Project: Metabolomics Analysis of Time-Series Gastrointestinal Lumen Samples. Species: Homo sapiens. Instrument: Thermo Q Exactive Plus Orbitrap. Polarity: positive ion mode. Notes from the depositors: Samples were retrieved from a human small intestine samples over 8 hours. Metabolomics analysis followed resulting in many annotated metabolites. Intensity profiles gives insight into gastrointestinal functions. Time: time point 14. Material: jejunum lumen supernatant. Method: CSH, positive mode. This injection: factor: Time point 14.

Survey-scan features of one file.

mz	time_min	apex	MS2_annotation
141.0009	6.25	5.3e6
214.1026	6.25	1.2e6
413.2677	6.29	5.1e6
414.2712	6.32	1.4e6
149.0239	6.35	1.5e6	C8H5O3+
589.4827	6.35	1.1e6
684.2057	6.37	9.8e5
720.5565	6.39	7.6e6	PE 34:0, C39H78NO8P [M+H]+
437.3472	6.39	1.8e6
665.5144	6.39	1.6e6
742.5385	6.39	1.3e6
615.4984	6.42	1.6e7
610.5431	6.42	9.8e6
631.4725	6.42	1.9e6
575.5055	6.42	1.0e6
590.5168	6.46	2.6e6	C37H68NO4+
618.5485	6.46	1.5e6
639.5776	6.46	1.3e6
595.4721	6.46	1.5e6
617.5046	6.46	1.3e6
141.0009	6.51	5.4e6
641.5139	6.54	5.4e7
692.6214	6.54	3.2e6
1260.0390	6.54	3.1e6
709.5013	6.54	2.0e6
636.5590	6.55	2.6e8	DG 36:3, C39H70O5 [M+NH4]+
664.5904	6.55	4.8e7
601.5211	6.55	1.6e7	C39H69O4+
720.6528	6.55	1.0e7
706.6371	6.55	9.5e6
619.5322	6.55	7.0e6
339.2905	6.55	5.3e6	C21H39O3+
337.2748	6.55	4.8e6	C21H37O3+
657.4882	6.55	3.0e6
159.1367	6.55	2.8e6
663.5700	6.55	2.3e6
159.1409	6.55	1.8e6
159.3874	6.55	1.1e6
650.5740	6.55	1.1e6
678.6077	6.55	1.1e6
149.0239	6.55	2.2e6	C8H5O3+
149.0239	6.70	1.5e6	C8H5O3+
629.5143	6.75	3.4e6
624.5589	6.75	1.5e6	DG 35:2, C38H70O5 [M+NH4]+
413.2679	6.82	5.5e6
226.9523	6.85	1.8e6
569.4356	6.86	4.0e6
149.0239	6.87	1.9e6	C8H5O3+
475.4166	6.89	3.0e6
548.5061	6.91	4.0e7	C35H66NO3+
419.3536	6.91	1.2e6
576.5377	6.92	1.2e7
618.5848	6.92	1.7e6
476.4200	6.92	1.1e6
553.4615	6.92	6.3e6
632.6005	6.92	2.2e6
141.0010	6.94	5.5e6
591.4984	6.95	1.4e6
149.0240	6.98	1.6e6	C8H5O3+
158.0277	7.00	1.7e7
1212.0402	7.01	1.8e6
617.5141	7.02	1.8e7
436.3438	7.02	6.4e6
633.4885	7.02	1.2e6
645.6215	7.02	1.0e6
685.5014	7.02	1.0e6
758.2251	7.02	9.2e5
130.1596	7.03	8.8e6	C8H20N+
696.6528	7.03	3.2e6
682.6370	7.03	2.5e6
612.5587	7.04	4.4e7	DG 34:1, C37H70O5 [M+NH4]+
577.5210	7.04	6.2e6	C37H69O4+
641.5926	7.04	4.5e6
1238.0543	7.04	3.6e6
617.5898	7.04	2.8e6
313.2748	7.04	2.0e6
595.5316	7.04	1.1e6
141.0009	7.05	5.6e6
606.5453	7.07	1.0e6
638.8575	7.09	1.1e6
638.5746	7.10	5.9e8	DG 36:2, C39H72O5 [M+NH4]+
603.5366	7.10	6.0e7	C39H71O4+
339.2905	7.10	4.2e7	C21H39O3+
621.5477	7.10	1.2e7	C39H73O5+
159.6405	7.10	6.1e6
159.6448	7.10	4.1e6
694.6373	7.10	3.1e6
159.8913	7.10	2.7e6
159.8955	7.10	1.7e6
565.5887	7.10	1.4e6
652.5911	7.10	1.1e6
643.5292	7.10	5.4e7
666.6058	7.10	4.4e7
708.6527	7.10	9.7e6
722.6685	7.10	9.5e6
1264.0701	7.10	9.5e6
659.5040	7.10	3.1e6
149.0239	7.10	2.5e6	C8H5O3+
665.5854	7.10	2.5e6
712.5203	7.10	1.0e6
711.5175	7.12	2.0e6
214.1018	7.16	1.0e6
149.0240	7.23	1.7e6	C8H5O3+
631.5300	7.37	1.9e6
657.5458	7.40	9.4e5
214.1010	7.42	9.4e5
149.0239	7.48	1.8e6	C8H5O3+
429.2418	7.56	9.6e5
149.0239	7.58	1.8e6	C8H5O3+
619.5299	7.63	3.6e6
149.0239	7.63	1.6e6	C8H5O3+
149.0239	7.65	1.8e6	C8H5O3+
646.5493	7.67	3.9e6
661.5199	7.67	1.1e6
158.0277	7.70	1.6e7
645.5458	7.70	8.5e6
640.5905	7.70	4.6e6	DG 36:1, C39H74O5 [M+NH4]+
149.0239	7.70	1.7e6	C8H5O3+
668.6219	7.70	1.6e6
666.6061	7.72	2.1e6	DG 38:2, C41H76O5 [M+NH4]+
149.0240	7.72	1.8e6	C8H5O3+
671.5617	7.73	3.3e6	C41H76O5 [M+Na]+
647.4618	7.73	2.0e6
214.1022	7.74	1.1e6
214.0858	7.76	2.0e6
149.0240	7.85	1.6e6	C8H5O3+
149.0240	8.02	2.0e6	C8H5O3+
149.0240	8.13	1.7e6	C8H5O3+
149.0239	8.19	1.9e6	C8H5O3+
647.5614	8.25	6.4e6
642.6061	8.25	1.5e6	DG 36:0, C39H76O5 [M+NH4]+
149.0239	8.29	1.8e6	C8H5O3+
673.5769	8.34	1.9e6
149.0239	8.35	1.8e6	C8H5O3+
158.0277	8.41	1.6e7
863.6778	8.52	2.1e6
149.0240	8.52	2.0e6	C8H5O3+
149.0239	8.77	1.6e6	C8H5O3+
149.0239	8.82	1.7e6	C8H5O3+
141.0010	8.86	5.6e6
149.0239	8.93	1.7e6	C8H5O3+
149.0239	9.06	1.7e6	C8H5O3+
214.0858	9.09	2.4e6
149.0239	9.10	1.9e6	C8H5O3+
141.0009	9.16	5.6e6
214.0858	9.20	2.1e6
429.2418	9.38	1.2e6
149.0239	9.43	2.1e6	C8H5O3+
214.0858	9.47	2.2e6
766.6528	9.48	9.9e5
771.6083	9.49	1.1e6
131.1629	9.53	1.0e6
776.6819	9.57	1.8e6
771.7265	9.57	1.1e6
413.2678	9.68	9.3e6
149.0239	9.68	2.2e6	C8H5O3+
131.1634	9.69	9.0e5
131.1629	9.76	1.2e6
149.0239	9.91	2.2e6	C8H5O3+
901.7296	9.91	1.0e6
149.0239	9.98	2.1e6	C8H5O3+
214.1026	10.13	1.2e6
131.1630	10.13	1.0e6
877.7295	10.21	9.0e5
903.7452	10.28	4.4e6	C57H100O6 [M+Na]+
898.7897	10.28	2.7e6	TG 54:5, C57H100O6 [M+NH4]+
149.0239	10.28	2.2e6	C8H5O3+
919.7190	10.28	1.0e6
671.5766	10.53	1.2e6
874.7898	10.60	2.9e6
879.7453	10.60	2.4e6
149.0239	10.60	2.4e6	C8H5O3+
900.8056	10.63	1.2e7
905.7609	10.63	8.7e6
928.8371	10.63	3.1e6
970.8844	10.63	2.9e6	C62H116NO6+
984.9003	10.63	1.8e6
921.7351	10.63	1.3e6
131.1633	10.64	9.7e5
214.0858	10.65	1.9e6
429.2418	10.78	9.3e5
131.1629	10.90	1.1e6
141.0009	10.96	6.0e6
881.7605	10.96	2.1e6	C55H102O6 [M+Na]+
876.8051	10.96	6.2e6	TG 52:2, C55H102O6 [M+NH4]+
909.7829	10.96	1.7e6
946.8840	10.96	1.0e6
214.0858	10.98	3.1e6
902.8208	10.99	2.8e7	TG 54:3, C57H104O6 [M+NH4]+
930.8522	10.99	4.8e6
986.9154	10.99	3.6e6
369.3527	10.99	1.8e6	C27H45+
878.8124	10.99	1.3e6
907.7762	10.99	8.0e6	C57H104O6 [M+Na]+
141.0009	10.99	5.7e6
972.8998	10.99	4.2e6
131.1628	11.02	1.2e6
141.0009	11.09	5.7e6
149.0239	11.14	2.7e6	C8H5O3+
869.8367	11.15	6.1e6
